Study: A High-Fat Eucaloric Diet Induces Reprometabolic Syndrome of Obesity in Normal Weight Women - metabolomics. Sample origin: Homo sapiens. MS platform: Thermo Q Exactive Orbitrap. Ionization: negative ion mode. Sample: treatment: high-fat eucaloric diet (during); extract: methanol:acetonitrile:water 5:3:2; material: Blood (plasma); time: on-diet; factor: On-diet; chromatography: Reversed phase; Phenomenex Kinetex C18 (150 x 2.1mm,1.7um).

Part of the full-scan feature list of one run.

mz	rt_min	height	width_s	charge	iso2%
139.943	0.35	9.5e3	17	-	-
115.002	0.36	1.5e4	11	-	-
72.992	0.37	1.3e5	4	-	-
145.050	0.37	1.4e4	5	-	-
88.987	0.41	8.8e4	11	-	-
172.949	0.41	1.3e4	10	-	-
92.006	0.41	1.0e4	5	-	-
235.953	0.41	9.6e3	9	-	-
132.953	0.41	9.3e3	5	-	-
131.035	0.43	1.0e4	9	-	-
208.960	0.45	9.6e3	7	-	-
216.853	0.46	3.0e5	1	-	-
145.051	0.46	1.3e4	4	-	-
369.983	0.47	3.4e5	1	-	-
143.914	0.47	4.2e4	1	-	-
368.985	0.48	2.9e5	2	-	-
693.015	0.48	2.4e5	1	-	-
696.512	0.48	2.0e5	1	-	-
445.968	0.48	7.8e4	1	-	-
188.948	0.48	3.4e4	1	-	-
145.538	0.48	3.3e5	1	-	-
380.999	0.48	3.0e5	2	-	-
303.003	0.48	3.0e5	2	-	-
299.008	0.48	2.3e5	2	-	-
522.007	0.48	1.8e5	4	2	-
701.006	0.48	1.6e5	1	-	-
521.009	0.48	1.5e5	1	2	-
317.991	0.48	1.4e5	1	-	-
362.998	0.48	1.4e5	4	-	-
229.984	0.48	1.3e5	4	-	-
259.013	0.48	1.3e5	2	-	-
87.001	0.48	7.0e4	2	-	-
87.250	0.48	6.6e4	3	-	-
161.960	0.48	5.5e4	2	-	-
641.090	0.49	3.4e5	4	-	-
687.026	0.49	3.0e5	2	2	-
686.028	0.49	2.4e5	1	-	-
86.751	0.49	1.8e5	3	-	-
515.018	0.49	9.4e4	1	-	-
259.004	0.49	7.0e4	2	-	-
386.014	0.49	5.3e4	2	-	-
677.541	0.49	2.7e5	2	-	-
678.539	0.49	2.5e5	1	-	-
188.971	0.49	2.1e5	2	-	-
123.543	0.49	2.0e5	2	-	-
175.495	0.49	2.0e5	4	-	-
843.058	0.49	1.3e5	1	-	-
88.038	0.49	1.2e5	3	-	-
75.228	0.49	9.1e4	3	-	-
316.993	0.49	7.6e4	7	-	-
668.054	0.50	4.0e5	2	2	-
356.993	0.50	2.2e5	4	-	-
202.987	0.50	1.7e5	2	-	-
412.983	0.50	1.6e5	2	-	-
172.008	0.51	1.4e5	2	-	-
361.020	0.51	1.3e5	3	-	-
337.021	0.51	1.3e5	3	-	-
259.019	0.51	1.0e5	3	-	-
269.009	0.51	1.0e5	3	-	-
176.992	0.51	9.9e4	3	-	-
259.057	0.51	6.7e4	4	-	-
330.095	0.51	3.9e5	3	-	-
951.159	0.51	3.8e5	2	1	-
283.025	0.51	3.5e5	2	-	-
663.061	0.51	3.1e5	3	-	-
680.039	0.51	3.1e5	4	-	-
231.062	0.51	2.9e5	4	-	-
681.035	0.51	2.7e5	3	-	-
444.970	0.51	2.6e5	2	-	-
321.042	0.51	2.6e5	2	-	-
327.015	0.51	2.6e5	3	-	-
100.039	0.51	2.6e5	3	-	-
82.258	0.51	2.6e5	3	-	-
169.977	0.51	2.5e5	3	-	-
289.995	0.51	2.4e5	2	-	-
256.001	0.51	2.2e5	3	-	-
97.958	0.51	2.2e5	2	-	-
446.966	0.51	2.2e5	1	-	-
290.006	0.51	2.0e5	3	-	-
140.002	0.51	1.8e5	2	-	-
171.000	0.51	1.8e5	2	-	-
98.963	0.51	1.8e5	2	-	-
271.025	0.51	1.7e5	4	-	-
345.025	0.51	1.7e5	3	-	-
299.020	0.51	1.7e5	3	-	-
212.959	0.51	1.7e5	3	-	-
973.126	0.51	1.6e5	2	-	-
211.987	0.51	1.5e5	2	-	-
969.131	0.51	1.5e5	3	1	88
263.010	0.51	1.4e5	4	-	-
305.063	0.51	1.3e5	3	-	-
240.043	0.51	1.3e5	2	-	-
97.967	0.51	1.3e5	2	-	-
214.025	0.51	1.2e5	3	-	-
177.992	0.51	1.1e5	3	-	-
73.231	0.51	1.1e5	3	-	-
228.990	0.51	1.1e5	2	-	-
105.073	0.51	9.7e4	2	-	-
125.986	0.51	9.6e4	3	-	-
642.093	0.51	9.6e4	4	-	-
173.092	0.51	9.1e4	2	-	-
229.046	0.51	7.9e4	3	-	-
605.144	0.52	3.7e5	2	-	-
194.927	0.52	3.5e5	2	-	-
405.028	0.52	3.4e5	1	-	-
160.024	0.52	3.3e5	5	-	-
354.993	0.52	3.2e5	4	-	-
352.015	0.52	2.6e5	3	-	-
171.076	0.52	1.2e5	4	-	-
183.993	0.52	1.1e5	2	-	-
130.031	0.52	1.1e5	4	-	-
159.113	0.52	9.8e4	2	-	-
257.022	0.52	7.2e4	2	-	-
627.090	0.52	7.0e4	3	-	-
77.296	0.52	6.8e4	2	-	-
411.019	0.52	2.9e5	2	-	-
391.009	0.52	2.4e5	3	-	-
496.046	0.52	1.9e5	3	-	-
173.056	0.52	1.7e5	6	-	-
247.057	0.52	1.5e5	3	-	-
268.055	0.52	1.3e5	2	-	-
545.105	0.52	1.2e5	4	-	-
254.982	0.52	1.1e5	3	-	-
462.068	0.52	9.2e4	4	-	-
248.097	0.52	8.6e4	2	-	-
216.065	0.52	6.9e4	4	-	-
661.065	0.53	2.8e5	3	1	-
674.060	0.53	2.7e5	2	1	-
486.061	0.53	2.6e5	2	-	-
495.048	0.53	2.5e5	4	2	-
543.038	0.53	1.1e5	3	-	-
169.061	0.53	9.2e4	5	-	-
741.067	0.53	1.3e5	2	-	-
208.857	0.53	9.5e4	2	-	-
378.019	0.54	3.1e5	2	-	-
207.014	0.54	2.1e5	4	-	-
168.835	0.54	1.9e5	3	-	-
229.083	0.54	1.6e5	4	-	-
194.936	0.54	1.6e5	2	-	-
420.927	0.54	1.5e5	2	-	-
154.898	0.54	1.4e5	2	-	-
206.860	0.54	1.1e5	2	-	-
658.056	0.54	8.6e4	2	-	-
174.828	0.54	6.8e4	2	-	-
402.954	0.54	3.4e5	2	-	-
365.005	0.54	3.3e5	7	-	-
170.832	0.54	3.3e5	3	-	-
174.946	0.54	2.3e5	3	-	-
757.042	0.54	2.0e5	3	-	-
156.894	0.54	1.9e5	28	-	-
710.010	0.54	1.5e5	3	-	-
775.015	0.54	1.2e5	2	-	-
404.951	0.54	1.2e5	2	-	-
367.005	0.54	1.1e5	2	-	-
155.045	0.54	1.1e5	3	-	-
422.923	0.54	9.6e4	2	-	-
727.980	0.54	9.0e4	4	-	-
453.895	0.54	9.0e4	2	-	-
335.036	0.54	7.3e4	3	-	-
194.946	0.55	3.9e5	2	-	-
208.866	0.55	3.5e5	2	-	-
446.975	0.55	2.6e5	2	-	-
176.935	0.55	2.2e5	3	-	-
772.009	0.55	1.7e5	2	-	-
524.985	0.55	1.4e5	2	-	-
386.977	0.55	1.4e5	3	-	-
140.045	0.55	1.4e5	7	-	-
123.019	0.55	1.0e5	8	-	-
172.829	0.55	9.7e4	3	-	-
786.974	0.55	9.1e4	4	-	-
268.871	0.55	7.8e4	2	-	-
106.013	0.55	7.5e4	5	-	-
729.980	0.55	7.2e4	3	-	-
184.941	0.55	5.8e4	2	-	-
131.001	0.56	1.8e5	5	-	-
129.029	0.56	1.7e5	7	-	-
152.046	0.56	1.6e5	5	-	-
96.008	0.56	1.5e5	10	-	-
150.888	0.56	1.2e5	4	-	-
395.967	0.56	1.1e5	2	-	-
417.946	0.56	1.1e5	2	-	-
172.027	0.56	1.1e5	4	-	-
487.975	0.56	1.0e5	2	-	-
182.861	0.56	9.5e4	3	-	-
166.061	0.56	8.8e4	4	-	-
190.038	0.56	7.4e4	4	-	-
448.978	0.56	7.0e4	3	-	-
307.974	0.56	5.9e4	2	-	-
188.023	0.56	5.7e4	2	-	-
340.000	0.56	3.7e5	3	-	-
84.008	0.56	3.3e5	5	-	-
331.481	0.56	2.6e5	2	-	-
174.860	0.56	2.0e5	4	-	-
217.083	0.56	2.0e5	5	-	-
441.972	0.56	1.9e5	2	-	-
161.011	0.56	1.6e5	4	-	-
98.973	0.56	1.6e5	4	-	-
327.486	0.56	1.4e5	2	-	-
149.011	0.56	1.3e5	3	-	-
196.894	0.56	1.3e5	4	-	-
201.802	0.56	1.2e5	3	-	-
176.858	0.56	1.2e5	3	-	-
193.035	0.56	1.2e5	3	-	-
485.979	0.56	1.2e5	2	-	-
179.859	0.56	1.0e5	3	-	-
164.045	0.56	9.6e4	8	-	-
351.977	0.56	9.4e4	4	-	-
421.481	0.56	8.7e4	3	-	-
171.040	0.56	8.4e4	4	-	-
420.482	0.56	8.0e4	2	-	-
170.056	0.56	6.7e4	5	-	-
694.003	0.56	6.3e4	4	-	-
180.855	0.56	5.7e4	3	-	-
328.485	0.57	3.8e5	2	-	-
147.029	0.57	3.8e5	4	-	-
330.482	0.57	3.8e5	2	-	-
329.483	0.57	3.7e5	2	-	-
356.983	0.57	3.7e5	2	-	-
462.990	0.57	3.5e5	3	-	-
125.945	0.57	3.5e5	3	-	-
274.105	0.57	3.0e5	3	-	-
368.985	0.57	2.7e5	4	-	-
256.016	0.57	2.7e5	3	-	-
108.918	0.57	2.5e5	2	-	-
185.949	0.57	2.3e5	3	-	-
106.921	0.57	2.2e5	3	-	-
432.976	0.57	2.2e5	3	-	-
164.835	0.57	2.2e5	2	-	-
209.030	0.57	2.1e5	4	-	-
464.986	0.57	2.1e5	2	-	-
305.977	0.57	2.0e5	3	-	-
358.980	0.57	1.9e5	2	-	-
177.859	0.57	1.8e5	4	-	-
200.973	0.57	1.7e5	4	-	-
227.984	0.57	1.7e5	4	-	-
252.974	0.57	1.7e5	2	-	-
415.948	0.57	1.7e5	2	-	-
124.990	0.57	1.6e5	3	-	-
357.982	0.57	1.6e5	2	-	-
437.487	0.57	1.5e5	1	-	-
178.858	0.57	1.5e5	4	-	-
149.044	0.57	1.5e5	4	-	-
91.965	0.57	1.5e5	2	-	-
192.889	0.57	1.4e5	3	-	-
156.983	0.57	1.4e5	3	-	-
370.980	0.57	1.3e5	3	-	-
408.987	0.57	1.3e5	1	-	-
515.993	0.57	1.2e5	2	-	-
762.949	0.57	1.2e5	3	-	-
488.492	0.57	1.2e5	2	-	-
161.841	0.57	1.0e5	3	-	-
384.484	0.57	9.5e4	2	-	-
159.844	0.57	9.1e4	2	-	-
466.984	0.57	9.0e4	2	-	-
490.489	0.57	8.2e4	2	-	-
357.994	0.57	8.0e4	3	-	-
435.490	0.57	7.6e4	1	-	-
158.962	0.57	4.9e4	2	-	-
299.986	0.57	3.2e5	2	-	-
180.859	0.57	2.9e5	4	-	-
409.986	0.57	2.5e5	2	-	-
460.993	0.57	2.2e5	2	1	-
74.939	0.57	1.8e5	3	-	-
383.485	0.57	1.6e5	1	-	-
382.485	0.57	1.6e5	2	-	-
375.985	0.57	1.5e5	3	-	-
190.892	0.57	1.5e5	3	-	-
411.984	0.57	1.5e5	2	-	-
434.972	0.57	1.2e5	3	-	-
410.985	0.57	1.2e5	2	-	-
517.990	0.57	1.1e5	2	-	-
422.479	0.57	1.0e5	2	-	-
489.490	0.57	9.8e4	2	-	-
178.949	0.57	7.8e4	2	-	-
292.991	0.57	7.5e4	1	-	-
353.987	0.57	7.4e4	2	-	-
306.938	0.57	7.4e4	2	-	-
230.801	0.57	5.4e4	2	-	-
129.018	0.58	3.8e5	6	-	-
290.993	0.58	3.0e5	3	-	-
407.990	0.58	1.8e5	2	-	-
688.997	0.58	1.7e5	4	1	-
760.951	0.58	1.6e5	3	-	-
189.040	0.58	1.4e5	2	-	-
208.934	0.58	1.0e5	2	-	-
116.003	0.58	8.3e4	3	-	-
179.856	0.58	5.5e4	2	-	-
156.865	0.58	3.4e5	3	-	-
724.975	0.58	2.8e5	4	1	38
160.061	0.58	1.9e5	4	-	-
182.031	0.58	1.7e5	2	-	-
463.954	0.58	1.7e5	2	-	-
156.924	0.58	1.7e5	4	-	-
286.026	0.58	1.4e5	2	-	-
200.931	0.58	1.2e5	2	-	-
175.839	0.58	1.0e5	1	-	-
127.014	0.58	9.5e4	5	-	-
173.842	0.58	8.8e4	2	-	-
213.879	0.58	7.7e4	2	-	-
303.003	0.58	6.0e4	2	-	-
308.935	0.58	5.0e4	2	-	-
204.994	0.59	3.7e5	1	-	-
439.928	0.59	3.6e5	2	-	-
203.103	0.59	3.6e5	2	-	-
176.836	0.59	2.6e5	2	-	-
124.014	0.59	2.3e5	2	-	-
151.873	0.59	2.2e5	3	-	-
130.050	0.59	2.1e5	2	-	-
73.028	0.59	2.0e5	2	-	-
163.839	0.59	1.6e5	3	-	-
96.921	0.59	1.5e5	3	-	-
165.837	0.59	1.5e5	2	-	-
335.982	0.59	1.3e5	2	-	-
96.019	0.59	1.3e5	2	-	-
369.983	0.59	1.2e5	3	-	-
181.000	0.59	1.1e5	1	-	-
710.980	0.59	9.6e4	2	-	-
158.938	0.59	9.4e4	2	-	-
366.985	0.59	9.1e4	1	-	-
293.992	0.59	8.2e4	3	-	-
110.974	0.59	8.1e4	1	-	-
152.001	0.59	8.0e4	3	-	-
100.932	0.59	7.5e4	4	-	-
97.003	0.59	7.3e4	4	-	-
138.920	0.59	6.8e4	2	-	-
140.009	0.59	6.5e4	2	-	-
140.011	0.59	6.0e4	2	-	-
122.974	0.59	5.8e4	1	-	-
215.009	0.59	4.9e4	3	-	-
90.008	0.59	4.6e4	3	-	-
201.051	0.59	4.3e4	2	-	-
69.008	0.59	3.9e5	3	-	-
206.031	0.59	3.7e5	1	-	-
139.870	0.59	3.6e5	1	-	-
99.019	0.59	3.5e5	8	-	-
141.066	0.59	3.4e5	2	-	-
199.010	0.59	3.4e5	1	-	-
141.016	0.59	3.1e5	2	-	-
122.035	0.59	3.1e5	7	-	-
125.034	0.59	3.1e5	5	-	-
112.998	0.59	3.1e5	2	-	-
195.050	0.59	3.1e5	3	-	-
191.055	0.59	2.6e5	3	-	-
226.976	0.59	2.5e5	4	-	-
169.863	0.59	2.4e5	1	-	-
114.018	0.59	2.2e5	9	-	-
264.998	0.59	2.1e5	1	-	-
187.009	0.59	2.0e5	2	-	-
108.019	0.59	2.0e5	5	-	-
172.946	0.59	2.0e5	2	-	-
76.986	0.59	2.0e5	5	-	-
102.018	0.59	1.9e5	7	-	-
403.950	0.59	1.6e5	2	-	-
165.040	0.59	1.6e5	3	-	-
134.035	0.59	1.6e5	6	-	-
165.004	0.59	1.4e5	1	-	-
138.889	0.59	1.4e5	2	-	-
82.040	0.59	1.4e5	3	-	-
121.039	0.59	1.4e5	3	-	-
201.025	0.59	1.4e5	2	-	-
100.003	0.59	1.4e5	7	-	-
90.018	0.59	1.3e5	2	-	-
88.003	0.59	1.3e5	8	-	-
443.921	0.59	1.1e5	3	-	-
126.030	0.59	1.1e5	6	-	-
112.014	0.59	9.6e4	2	-	-
169.951	0.59	9.4e4	1	-	-
138.030	0.59	9.4e4	4	-	-
142.050	0.59	9.1e4	2	-	-
139.001	0.59	8.6e4	1	-	-
162.965	0.59	8.3e4	2	-	-
119.024	0.59	8.1e4	3	-	-
120.055	0.59	8.1e4	2	-	-
189.087	0.59	7.9e4	2	-	-
148.949	0.59	7.5e4	1	-	-
152.936	0.59	7.4e4	2	-	-
189.988	0.59	7.0e4	1	-	-
150.066	0.59	7.0e4	2	-	-
118.040	0.59	6.5e4	2	-	-
693.004	0.59	6.4e4	2	-	-
99.007	0.59	6.4e4	4	-	-
126.018	0.59	5.9e4	2	-	-
185.962	0.59	5.6e4	1	-	-
80.024	0.59	5.3e4	3	-	-
104.024	0.59	3.8e4	2	-	-
107.024	0.60	3.5e5	3	-	-
112.984	0.60	3.5e5	2	-	-
99.924	0.60	3.2e5	2	-	-
95.024	0.60	3.2e5	2	-	-
111.019	0.60	3.2e5	7	-	-
135.970	0.60	2.9e5	2	-	-
105.018	0.60	2.9e5	2	-	-
146.982	0.60	2.4e5	1	-	-
98.965	0.60	2.3e5	2	-	-
118.898	0.60	2.2e5	1	-	-
260.024	0.60	2.1e5	1	-	-
110.035	0.60	1.9e5	4	-	-
152.886	0.60	1.7e5	1	-	-
172.993	0.60	1.6e5	1	-	-
148.051	0.60	1.5e5	5	-	-
